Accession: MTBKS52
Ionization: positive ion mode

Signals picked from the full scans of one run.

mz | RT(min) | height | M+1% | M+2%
522.501 | 16.55 | 3.7e1 | - | -
657.588 | 16.55 | 3.5e1 | - | -
692.704 | 16.55 | 3.4e1 | - | -
401.293 | 16.55 | 3.3e1 | - | -
613.541 | 16.55 | 3.2e1 | - | -
624.205 | 16.55 | 2.0e1 | - | -
738.686 | 16.55 | 1.5e1 | - | -
622.630 | 16.56 | 6.6e1 | - | -
621.611 | 16.56 | 5.1e1 | - | -
633.596 | 16.56 | 4.8e1 | - | -
619.597 | 16.56 | 4.6e1 | - | -
146.983 | 16.56 | 4.4e1 | - | -
716.696 | 16.56 | 3.0e1 | - | -
712.664 | 16.56 | 2.4e1 | - | -
136.023 | 16.56 | 2.0e1 | - | -
557.467 | 16.56 | 2.0e1 | - | -
371.279 | 16.56 | 1.9e1 | - | -
562.531 | 16.57 | 5.3e1 | - | -
399.309 | 16.57 | 3.5e1 | - | -
355.278 | 16.57 | 1.9e1 | - | -
408.362 | 16.57 | 1.5e1 | - | -
640.222 | 16.57 | 1.2e1 | - | -
574.532 | 16.57 | 4.7e1 | - | -
623.631 | 16.57 | 4.5e1 | - | -
607.601 | 16.57 | 4.4e1 | - | -
629.575 | 16.57 | 3.2e1 | - | -
561.516 | 16.57 | 3.1e1 | - | -
491.427 | 16.57 | 2.3e1 | - | -
652.661 | 16.58 | 4.6e1 | - | -
102.091 | 16.58 | 2.3e1 | - | -
124.088 | 16.58 | 1.3e1 | - | -
215.130 | 16.58 | 1.3e1 | - | -
664.473 | 16.58 | 1.2e1 | - | -
664.674 | 16.59 | 5.1e1 | - | -
630.606 | 16.59 | 5.0e1 | - | -
693.677 | 16.59 | 3.1e1 | - | -
542.457 | 16.59 | 2.3e1 | - | -
530.472 | 16.59 | 1.9e1 | - | -
484.497 | 16.59 | 1.3e1 | - | -
245.888 | 16.59 | 1.2e1 | - | -
581.576 | 16.60 | 5.8e1 | - | -
646.626 | 16.60 | 5.5e1 | - | -
650.657 | 16.60 | 5.2e1 | - | -
688.665 | 16.60 | 4.3e1 | - | -
406.332 | 16.60 | 4.1e1 | - | -
649.644 | 16.60 | 3.7e1 | - | -
653.677 | 16.60 | 2.0e1 | - | -
702.548 | 16.60 | 2.0e1 | - | -
639.544 | 16.60 | 1.5e1 | - | -
676.681 | 16.61 | 5.5e1 | - | -
644.607 | 16.61 | 4.7e1 | - | -
548.515 | 16.61 | 3.8e1 | - | -
601.552 | 16.61 | 3.5e1 | - | -
313.238 | 16.61 | 3.3e1 | - | -
654.614 | 16.61 | 3.2e1 | - | -
696.650 | 16.61 | 2.7e1 | - | -
509.492 | 16.61 | 2.4e1 | - | -
429.333 | 16.61 | 2.2e1 | - | -
708.769 | 16.61 | 1.5e1 | - | -
170.098 | 16.61 | 1.2e1 | - | -
516.476 | 16.61 | 9.1e0 | - | -
610.626 | 16.62 | 6.2e1 | - | -
579.562 | 16.62 | 5.0e1 | - | -
628.570 | 16.62 | 4.4e1 | - | -
525.520 | 16.62 | 2.8e1 | - | -
571.585 | 16.62 | 1.6e1 | - | -
740.704 | 16.62 | 1.5e1 | - | -
470.478 | 16.62 | 1.0e1 | - | -
582.602 | 16.62 | 6.3e1 | - | -
636.639 | 16.62 | 5.9e1 | - | -
642.595 | 16.62 | 4.6e1 | - | -
678.686 | 16.62 | 4.2e1 | - | -
616.584 | 16.62 | 4.2e1 | - | -
146.986 | 16.62 | 3.9e1 | - | -
548.520 | 16.62 | 3.8e1 | - | -
139.989 | 16.62 | 2.0e1 | - | -
380.347 | 16.62 | 2.0e1 | - | -
515.437 | 16.62 | 1.7e1 | - | -
505.455 | 16.62 | 1.5e1 | - | -
339.357 | 16.62 | 1.3e1 | - | -
927.281 | 16.62 | 1.0e1 | - | -
565.562 | 16.63 | 4.8e1 | - | -
625.644 | 16.63 | 4.0e1 | - | -
560.522 | 16.63 | 3.9e1 | - | -
627.549 | 16.63 | 3.4e1 | - | -
537.528 | 16.63 | 3.4e1 | - | -
587.543 | 16.63 | 3.0e1 | - | -
675.654 | 16.63 | 2.6e1 | - | -
546.497 | 16.63 | 2.6e1 | - | -
424.365 | 16.63 | 1.9e1 | - | -
143.960 | 16.63 | 1.7e1 | - | -
603.570 | 16.64 | 4.4e1 | - | -
670.636 | 16.64 | 3.3e1 | - | -
508.489 | 16.64 | 3.0e1 | - | -
535.507 | 16.64 | 2.8e1 | - | -
480.450 | 16.64 | 2.6e1 | - | -
556.583 | 16.64 | 2.5e1 | - | -
543.470 | 16.64 | 2.0e1 | - | -
273.170 | 16.64 | 1.9e1 | - | -
518.477 | 16.64 | 1.5e1 | - | -
593.575 | 16.65 | 5.5e1 | - | -
357.263 | 16.65 | 4.0e1 | - | -
687.664 | 16.65 | 2.3e1 | - | -
625.533 | 16.65 | 1.5e1 | - | -
595.593 | 16.66 | 5.2e1 | - | -
666.679 | 16.66 | 3.5e1 | - | -
534.503 | 16.66 | 3.4e1 | - | -
498.505 | 16.66 | 2.6e1 | - | -
533.376 | 16.66 | 1.6e1 | - | -
475.380 | 16.66 | 1.5e1 | - | -
385.291 | 16.67 | 2.6e1 | - | -
450.383 | 16.67 | 1.4e1 | - | -
103.959 | 16.68 | 2.7e1 | - | -
341.264 | 16.68 | 2.2e1 | - | -
430.253 | 16.68 | 1.9e1 | - | -
184.987 | 16.68 | 1.5e1 | - | -
338.345 | 16.68 | 5.8e1 | - | -
624.643 | 16.68 | 5.6e1 | - | -
633.624 | 16.68 | 3.6e1 | - | -
438.380 | 16.68 | 1.6e1 | - | -
500.519 | 16.68 | 1.1e1 | - | -
141.959 | 16.68 | 9.8e0 | - | -
560.513 | 16.69 | 3.6e1 | - | -
700.665 | 16.69 | 3.0e1 | - | -
521.494 | 16.69 | 2.4e1 | - | -
129.989 | 16.69 | 1.6e1 | - | -
747.545 | 16.69 | 1.1e1 | - | -
538.536 | 16.70 | 6.0e1 | - | -
551.533 | 16.70 | 4.4e1 | - | -
631.592 | 16.70 | 4.4e1 | - | -
656.611 | 16.70 | 4.0e1 | - | -
313.237 | 16.70 | 3.5e1 | - | -
546.505 | 16.70 | 2.7e1 | - | -
662.512 | 16.70 | 1.1e1 | - | -
588.553 | 16.71 | 6.1e1 | - | -
708.750 | 16.71 | 1.9e1 | - | -
764.512 | 16.71 | 1.2e1 | - | -
112.090 | 16.71 | 9.5e0 | - | -
638.650 | 16.72 | 5.6e1 | - | -
616.586 | 16.72 | 5.1e1 | - | -
658.637 | 16.72 | 4.3e1 | - | -
574.538 | 16.72 | 3.3e1 | - | -
659.623 | 16.72 | 3.1e1 | - | -
518.467 | 16.72 | 2.5e1 | - | -
632.621 | 16.73 | 5.8e1 | - | -
629.587 | 16.73 | 3.3e1 | - | -
575.534 | 16.73 | 3.2e1 | - | -
331.209 | 16.73 | 1.3e1 | - | -
568.586 | 16.73 | 6.6e1 | - | -
590.571 | 16.73 | 5.4e1 | - | -
567.571 | 16.73 | 4.5e1 | - | -
429.318 | 16.73 | 2.9e1 | - | -
443.340 | 16.73 | 2.7e1 | - | -
706.740 | 16.73 | 2.5e1 | - | -
380.354 | 16.73 | 1.5e1 | - | -
583.497 | 16.73 | 1.1e1 | - | -
146.981 | 16.74 | 4.5e1 | - | -
577.553 | 16.74 | 3.7e1 | - | -
685.642 | 16.74 | 2.3e1 | - | -
495.479 | 16.74 | 1.4e1 | - | -
658.625 | 16.75 | 4.7e1 | - | -
630.592 | 16.75 | 4.6e1 | - | -
548.523 | 16.75 | 3.9e1 | - | -
496.475 | 16.75 | 3.4e1 | - | -
525.509 | 16.75 | 3.1e1 | - | -
670.647 | 16.75 | 3.0e1 | - | -
710.679 | 16.75 | 2.8e1 | - | -
559.495 | 16.75 | 2.5e1 | - | -
482.414 | 16.75 | 1.5e1 | - | -
493.453 | 16.75 | 1.5e1 | - | -
719.738 | 16.75 | 1.4e1 | - | -
338.350 | 16.76 | 5.5e1 | - | -
554.574 | 16.76 | 4.7e1 | - | -
526.520 | 16.76 | 4.1e1 | - | -
560.519 | 16.76 | 3.9e1 | - | -
519.475 | 16.76 | 2.4e1 | - | -
708.498 | 16.76 | 2.3e1 | - | -
507.477 | 16.76 | 1.8e1 | - | -
170.098 | 16.76 | 1.6e1 | - | -
593.579 | 16.77 | 6.1e1 | - | -
591.560 | 16.77 | 6.0e1 | - | -
605.583 | 16.77 | 5.6e1 | - | -
609.615 | 16.77 | 4.9e1 | - | -
401.288 | 16.77 | 3.5e1 | - | -
357.272 | 16.77 | 3.4e1 | - | -
637.651 | 16.77 | 3.3e1 | - | -
547.504 | 16.77 | 3.2e1 | - | -
627.548 | 16.77 | 2.9e1 | - | -
671.610 | 16.77 | 2.4e1 | - | -
803.548 | 16.77 | 2.1e1 | - | -
459.349 | 16.77 | 2.0e1 | - | -
575.411 | 16.77 | 1.8e1 | - | -
498.483 | 16.77 | 1.6e1 | - | -
491.445 | 16.77 | 1.4e1 | - | -
616.580 | 16.78 | 5.2e1 | - | -
647.628 | 16.78 | 4.0e1 | - | -
677.660 | 16.78 | 3.6e1 | - | -
535.500 | 16.78 | 3.4e1 | - | -
570.599 | 16.78 | 3.0e1 | - | -
483.486 | 16.78 | 1.4e1 | - | -
607.595 | 16.79 | 5.7e1 | - | -
565.553 | 16.79 | 4.9e1 | - | -
682.642 | 16.79 | 3.6e1 | - | -
612.561 | 16.79 | 3.5e1 | - | -
549.523 | 16.79 | 3.0e1 | - | -
764.558 | 16.79 | 1.9e1 | - | -
610.625 | 16.79 | 6.4e1 | - | -
688.663 | 16.79 | 4.9e1 | - | -
617.575 | 16.79 | 4.2e1 | - | -
716.696 | 16.79 | 3.5e1 | - | -
445.325 | 16.79 | 3.4e1 | - | -
508.479 | 16.79 | 3.0e1 | - | -
698.660 | 16.79 | 2.3e1 | - | -
648.648 | 16.80 | 6.4e1 | - | -
586.526 | 16.80 | 3.7e1 | - | -
645.625 | 16.80 | 3.2e1 | - | -
525.519 | 16.80 | 3.0e1 | - | -
591.397 | 16.80 | 1.5e1 | - | -
587.531 | 16.81 | 4.5e1 | - | -
401.294 | 16.81 | 4.0e1 | - | -
313.241 | 16.81 | 2.6e1 | - | -
507.460 | 16.81 | 2.5e1 | - | -
751.527 | 16.81 | 2.2e1 | - | -
632.615 | 16.82 | 6.4e1 | - | -
566.567 | 16.82 | 6.4e1 | - | -
522.508 | 16.82 | 4.4e1 | - | -
601.542 | 16.82 | 3.8e1 | - | -
546.513 | 16.82 | 3.4e1 | - | -
487.377 | 16.82 | 2.0e1 | - | -
605.403 | 16.82 | 1.5e1 | - | -
761.592 | 16.82 | 9.7e0 | - | -
536.528 | 16.83 | 5.2e1 | - | -
561.514 | 16.83 | 4.5e1 | - | -
498.503 | 16.83 | 2.8e1 | - | -
590.573 | 16.84 | 6.0e1 | - | -
562.543 | 16.84 | 5.5e1 | - | -
595.600 | 16.84 | 5.1e1 | - | -
526.540 | 16.84 | 4.7e1 | - | -
623.633 | 16.84 | 3.9e1 | - | -
657.613 | 16.84 | 3.4e1 | - | -
521.139 | 16.84 | 3.2e1 | - | -
597.628 | 16.84 | 2.4e1 | - | -
763.517 | 16.84 | 1.6e1 | - | -
407.333 | 16.84 | 1.6e1 | - | -
566.201 | 16.84 | 6.1e1 | - | -
688.677 | 16.84 | 3.9e1 | - | -
643.593 | 16.84 | 3.9e1 | - | -
534.503 | 16.84 | 3.7e1 | - | -
549.523 | 16.84 | 3.3e1 | - | -
503.125 | 16.84 | 2.3e1 | - | -
679.452 | 16.84 | 1.6e1 | - | -
581.190 | 16.84 | 1.5e1 | - | -
621.410 | 16.84 | 1.3e1 | - | -
124.090 | 16.84 | 1.1e1 | - | -
558.100 | 16.85 | 6.2e1 | - | -
559.104 | 16.85 | 5.2e1 | - | -
540.555 | 16.85 | 5.2e1 | 47 | -
510.506 | 16.85 | 4.4e1 | - | -
580.196 | 16.85 | 3.3e1 | - | -
700.656 | 16.85 | 3.2e1 | - | -
708.724 | 16.85 | 3.0e1 | - | -
484.499 | 16.85 | 2.1e1 | - | -
491.431 | 16.85 | 2.0e1 | - | -
485.388 | 16.85 | 1.7e1 | - | -
554.561 | 16.86 | 6.2e1 | - | -
672.643 | 16.86 | 5.1e1 | - | -
548.512 | 16.86 | 4.5e1 | - | -
518.469 | 16.86 | 2.4e1 | - | -
740.701 | 16.86 | 1.9e1 | - | -
597.518 | 16.86 | 1.8e1 | - | -
674.654 | 16.87 | 4.4e1 | - | -
718.714 | 16.87 | 3.1e1 | - | -
496.490 | 16.87 | 2.7e1 | - | -
612.648 | 16.87 | 2.7e1 | - | -
756.712 | 16.87 | 2.1e1 | - | -
713.665 | 16.87 | 2.0e1 | - | -
678.689 | 16.88 | 5.0e1 | - | -
393.304 | 16.88 | 4.8e1 | - | -
623.620 | 16.88 | 4.4e1 | - | -
539.536 | 16.88 | 3.1e1 | - | -
583.499 | 16.88 | 2.1e1 | - | -
504.444 | 16.88 | 1.8e1 | - | -
569.480 | 16.88 | 1.8e1 | - | -
111.017 | 16.88 | 1.7e1 | - | -
605.582 | 16.89 | 5.1e1 | - | -
537.521 | 16.89 | 3.8e1 | - | -
583.600 | 16.89 | 3.8e1 | - | -
553.550 | 16.89 | 3.6e1 | - | -
573.503 | 16.89 | 3.6e1 | - | -
649.646 | 16.89 | 3.5e1 | - | -
506.481 | 16.89 | 2.4e1 | - | -
509.483 | 16.89 | 2.1e1 | - | -
631.593 | 16.90 | 4.9e1 | - | -
635.639 | 16.90 | 4.3e1 | - | -
558.512 | 16.90 | 2.2e1 | - | -
718.544 | 16.90 | 1.0e1 | - | -
617.579 | 16.90 | 4.7e1 | - | -
577.556 | 16.90 | 3.9e1 | - | -
520.487 | 16.90 | 3.8e1 | - | -
512.527 | 16.90 | 3.0e1 | - | -
525.533 | 16.90 | 2.2e1 | - | -
708.535 | 16.90 | 2.1e1 | - | -
676.673 | 16.91 | 5.0e1 | - | -
599.531 | 16.91 | 4.1e1 | - | -
393.310 | 16.91 | 4.1e1 | - | -
704.696 | 16.91 | 4.0e1 | - | -
597.613 | 16.91 | 3.9e1 | - | -
497.483 | 16.91 | 1.4e1 | - | -
470.469 | 16.91 | 1.3e1 | - | -
565.553 | 16.92 | 4.5e1 | - | -
563.532 | 16.92 | 4.1e1 | - | -
661.640 | 16.92 | 3.5e1 | - | -
547.495 | 16.92 | 3.2e1 | - | -
102.130 | 16.92 | 3.0e1 | - | -
630.602 | 16.93 | 6.1e1 | - | -
619.604 | 16.93 | 4.9e1 | - | -
670.626 | 16.93 | 3.4e1 | - | -
399.318 | 16.93 | 3.1e1 | - | -
112.089 | 16.93 | 1.4e1 | - | -
471.358 | 16.93 | 1.2e1 | - | -
609.620 | 16.94 | 5.9e1 | - | -
658.627 | 16.94 | 4.7e1 | - | -
548.526 | 16.94 | 4.5e1 | - | -
111.021 | 16.94 | 1.8e1 | - | -
603.553 | 16.95 | 4.8e1 | - | -
702.684 | 16.95 | 4.5e1 | - | -
521.492 | 16.95 | 3.1e1 | - | -
684.656 | 16.95 | 3.0e1 | - | -
579.562 | 16.95 | 5.2e1 | - | -
574.540 | 16.95 | 5.0e1 | - | -
589.548 | 16.95 | 4.9e1 | - | -
639.569 | 16.95 | 3.2e1 | - | -
750.540 | 16.95 | 2.2e1 | - | -
473.348 | 16.95 | 2.1e1 | - | -
696.648 | 16.96 | 3.4e1 | - | -
683.644 | 16.96 | 2.8e1 | - | -
102.131 | 16.96 | 2.7e1 | - | -
682.635 | 16.96 | 2.1e1 | - | -
407.350 | 16.96 | 1.5e1 | - | -
147.935 | 16.96 | 1.1e1 | - | -
624.646 | 16.97 | 6.0e1 | - | -
551.531 | 16.97 | 3.9e1 | - | -
563.546 | 16.97 | 3.7e1 | - | -
414.279 | 16.97 | 3.2e1 | - | -
545.495 | 16.98 | 2.2e1 | - | -
504.451 | 16.98 | 2.0e1 | - | -
730.739 | 16.98 | 2.0e1 | - | -
111.017 | 16.98 | 1.4e1 | - | -
279.172 | 16.98 | 1.3e1 | - | -
698.664 | 17.01 | 3.1e1 | - | -
574.523 | 17.01 | 4.5e1 | - | -
623.528 | 17.01 | 3.0e1 | - | -
649.649 | 17.02 | 5.3e1 | - | -
226.188 | 17.02 | 5.0e1 | - | -
526.546 | 17.02 | 4.7e1 | - | -
561.524 | 17.02 | 4.2e1 | - | -
700.669 | 17.02 | 3.8e1 | - | -
687.652 | 17.02 | 2.4e1 | - | -
509.502 | 17.02 | 2.1e1 | - | -
555.456 | 17.02 | 1.9e1 | - | -
575.421 | 17.02 | 1.8e1 | - | -
464.413 | 17.02 | 1.6e1 | - | -
674.663 | 17.03 | 6.1e1 | - | -
510.499 | 17.03 | 5.4e1 | - | -
647.635 | 17.03 | 3.9e1 | - | -
584.494 | 17.03 | 2.7e1 | - | -
484.393 | 17.04 | 2.2e1 | - | -
637.646 | 17.05 | 5.7e1 | - | -
629.576 | 17.05 | 5.1e1 | - | -
487.386 | 17.05 | 3.5e1 | - | -
498.502 | 17.05 | 3.1e1 | - | -
543.465 | 17.05 | 3.0e1 | - | -
746.730 | 17.05 | 2.7e1 | - | -
619.455 | 17.05 | 2.7e1 | - | -
478.437 | 17.05 | 1.9e1 | - | -
571.614 | 17.05 | 1.8e1 | - | -
492.467 | 17.05 | 1.7e1 | - | -
477.410 | 17.05 | 1.7e1 | - | -
692.710 | 17.06 | 6.4e1 | - | -
615.561 | 17.06 | 4.9e1 | - | -
401.299 | 17.06 | 4.6e1 | - | -
671.638 | 17.06 | 3.7e1 | - | -
640.680 | 17.06 | 3.1e1 | - | -
555.573 | 17.06 | 2.8e1 | - | -
527.548 | 17.06 | 2.2e1 | - | -
526.432 | 17.06 | 2.1e1 | - | -
331.214 | 17.06 | 1.9e1 | - | -
490.429 | 17.06 | 1.9e1 | - | -
688.672 | 17.06 | 6.3e1 | - | -
581.577 | 17.06 | 5.7e1 | - | -
665.660 | 17.06 | 5.5e1 | - | -
656.612 | 17.06 | 5.4e1 | - | -
586.525 | 17.06 | 4.4e1 | - | -
512.523 | 17.06 | 3.9e1 | - | -
627.565 | 17.06 | 3.4e1 | - | -
496.488 | 17.06 | 3.4e1 | - | -
612.538 | 17.06 | 3.1e1 | - | -
438.387 | 17.06 | 1.9e1 | - | -
493.454 | 17.06 | 1.7e1 | - | -
136.024 | 17.06 | 1.3e1 | - | -
